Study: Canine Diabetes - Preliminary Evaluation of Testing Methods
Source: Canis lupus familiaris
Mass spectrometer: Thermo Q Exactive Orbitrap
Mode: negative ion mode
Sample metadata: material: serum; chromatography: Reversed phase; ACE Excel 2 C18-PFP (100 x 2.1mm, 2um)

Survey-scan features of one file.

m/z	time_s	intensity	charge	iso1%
254.093	641	2.9e5	1	16
119.947	641	1.2e5	-	-
146.966	641	1.1e5	-	-
197.963	641	9.1e4	-	-
371.113	641	4.0e5	1	23
293.139	642	2.0e5	1	29
115.040	642	8.3e4	-	-
193.025	643	9.1e4	-	-
345.155	643	1.4e5	1	17
227.129	644	1.8e5	1	13
369.155	644	3.9e5	1	19
93.007	644	1.1e5	-	-
225.150	645	1.3e5	1	16
405.205	645	1.2e5	1	26
437.216	646	2.4e5	1	21
146.939	647	5.1e5	-	-
270.113	647	1.1e5	1	19
674.321	647	9.3e4	-	-
498.289	648	5.5e5	1	28
180.900	648	1.2e5	-	-
556.325	649	1.3e5	1	27
104.954	649	2.0e5	-	-
336.657	649	1.0e5	-	-
169.087	650	8.0e4	-	-
265.017	651	2.0e5	1	17
314.184	652	8.9e4	-	-
428.085	652	1.4e5	-	-
303.135	652	1.0e5	1	25
288.098	652	6.2e5	1	15
360.098	652	5.4e5	1	17
229.144	652	5.2e5	-	-
366.114	652	5.0e5	1	16
461.287	652	4.5e5	1	29
326.128	652	1.7e5	-	-
84.081	652	1.6e5	-	-
376.069	652	1.6e5	1	20
333.145	652	1.2e5	1	24
356.013	652	9.6e4	-	-
276.145	653	3.6e5	1	15
315.117	653	3.5e5	1	13
349.646	653	3.2e5	1	17
157.064	653	1.6e5	-	-
266.116	653	1.6e5	-	-
551.256	653	1.1e5	1	27
342.169	653	1.0e5	2	38
328.116	653	8.3e4	-	-
369.155	653	5.9e5	1	22
350.148	654	1.2e5	-	-
341.667	654	2.5e5	-	-
187.134	654	1.6e5	1	14
267.124	656	4.0e5	1	14
371.171	656	9.8e4	1	20
88.988	656	2.7e5	-	-
365.210	657	1.8e5	1	20
397.221	657	4.0e5	1	22
233.085	657	2.0e5	-	-
624.313	657	8.3e4	-	-
88.988	658	2.3e5	-	-
170.944	659	8.3e4	-	-
229.144	659	3.2e5	1	10
180.973	660	3.6e5	1	5
395.182	660	1.5e5	1	26
129.976	660	2.0e5	-	-
348.675	660	9.6e4	-	-
119.947	660	1.4e5	-	-
197.963	661	9.9e4	-	-
88.988	662	2.5e5	-	-
229.144	663	1.7e5	1	11
439.247	664	1.4e5	1	26
450.279	664	9.0e4	-	-
365.210	664	1.8e5	1	22
397.220	664	4.0e5	1	23
88.988	664	2.5e5	-	-
449.276	665	3.5e5	-	-
92.025	666	2.6e5	-	-
179.071	666	1.5e5	-	-
180.079	666	1.0e5	-	-
307.130	668	3.9e5	1	17
190.051	668	1.5e5	-	-
248.960	669	1.7e5	-	-
239.060	669	1.9e5	-	-
232.985	670	8.1e4	-	-
288.145	671	3.5e5	1	14
214.072	671	1.7e5	1	9
197.022	671	7.8e4	-	-
125.097	672	8.5e4	1	10
237.074	673	1.2e5	-	-
227.129	676	4.2e5	1	15
288.145	678	3.0e5	1	15
214.072	678	2.2e5	1	9
171.066	678	1.3e5	-	-
187.134	679	5.5e5	1	12
290.197	679	1.4e5	-	-
235.101	679	4.6e5	1	10
188.951	680	9.0e4	-	-
189.931	680	1.0e5	-	-
221.082	681	9.2e4	1	12
102.957	682	4.9e5	-	-
146.966	683	1.4e5	-	-
275.038	684	8.3e4	-	-
215.033	684	8.0e4	-	-
400.099	684	4.2e5	1	23
349.102	684	2.2e5	1	15
462.069	684	1.1e5	-	-
221.082	685	3.7e5	1	15
179.056	685	3.4e5	1	10
410.054	685	1.5e5	-	-
118.041	685	9.9e4	-	-
125.035	685	8.5e4	-	-
190.324	685	1.8e5	-	-
838.352	685	1.8e5	1	45
360.111	685	1.5e5	-	-
619.224	685	1.3e5	1	32
394.082	685	6.2e5	1	22
300.100	685	6.1e5	1	17
310.129	685	3.1e5	1	17
362.100	685	2.3e5	-	-
613.207	685	1.7e5	1	32
389.996	685	1.6e5	1	17
832.333	685	9.4e4	1	29
366.049	685	1.0e5	-	-
107.036	685	2.8e5	-	-
131.036	685	2.3e5	-	-
145.052	685	2.0e5	-	-
130.041	685	1.9e5	-	-
122.036	685	1.8e5	-	-
163.063	685	1.8e5	-	-
189.775	685	1.8e5	-	-
110.036	685	1.6e5	-	-
136.052	685	1.6e5	-	-
113.024	685	9.8e4	-	-
263.671	685	9.4e4	-	-
107.025	685	8.5e4	-	-
157.052	685	7.9e4	-	-
98.996	686	8.2e4	-	-
315.181	686	2.4e5	-	-
224.062	686	4.8e5	-	-
349.140	687	3.6e5	1	21
100.003	687	1.2e5	-	-
130.066	687	1.1e5	-	-
186.056	687	4.3e5	1	11
339.111	687	5.7e5	1	15
361.094	687	5.7e5	-	-
142.066	687	5.0e5	1	11
439.110	687	3.3e5	1	21
399.122	687	1.8e5	1	26
401.111	687	1.6e5	1	21
433.093	687	4.0e5	1	20
388.113	687	1.0e5	1	28
363.091	687	1.7e5	-	-
449.065	687	1.3e5	1	18
224.563	687	1.2e5	-	-
170.871	687	1.1e5	-	-
501.081	688	9.3e4	-	-
213.015	688	1.3e5	1	8
196.025	688	9.8e4	-	-
180.900	689	9.8e4	-	-
166.924	689	1.0e5	-	-
248.980	690	3.3e5	1	4
294.986	690	1.5e5	1	8
335.223	690	1.4e5	1	20
243.160	690	3.5e5	1	15
93.007	690	9.2e4	-	-
119.947	690	1.5e5	-	-
387.286	691	9.0e4	1	28
164.927	691	3.1e5	-	-
122.036	692	1.0e5	-	-
409.187	693	3.2e5	1	21
513.245	693	1.0e5	1	30
242.943	696	3.7e5	-	-
251.092	698	8.2e4	-	-
365.210	698	1.3e5	1	21
88.988	698	1.2e5	-	-
310.931	698	8.7e4	-	-
397.221	698	3.2e5	-	-
253.144	699	1.7e5	1	15
93.007	699	9.5e4	-	-
215.033	700	9.2e4	-	-
331.250	701	1.1e5	1	20
584.357	702	1.1e5	1	31
146.966	703	1.5e5	-	-
180.973	704	3.6e5	-	-
311.186	706	2.0e5	1	19
193.087	706	7.9e4	1	17
275.849	707	1.2e5	1	10
255.066	707	9.8e4	-	-
325.202	709	1.0e5	1	21
207.139	711	1.7e5	1	14
201.991	712	1.6e5	-	-
331.249	713	1.1e5	1	19
239.165	714	2.1e5	1	15
307.155	714	1.1e5	1	22
362.969	717	9.5e4	-	-
314.161	717	2.2e5	1	15
240.088	717	1.3e5	1	11
257.176	720	1.0e5	1	19
309.171	720	4.3e5	1	21
102.957	722	5.1e5	-	-
213.150	722	2.6e5	1	13
524.278	723	1.2e5	1	31
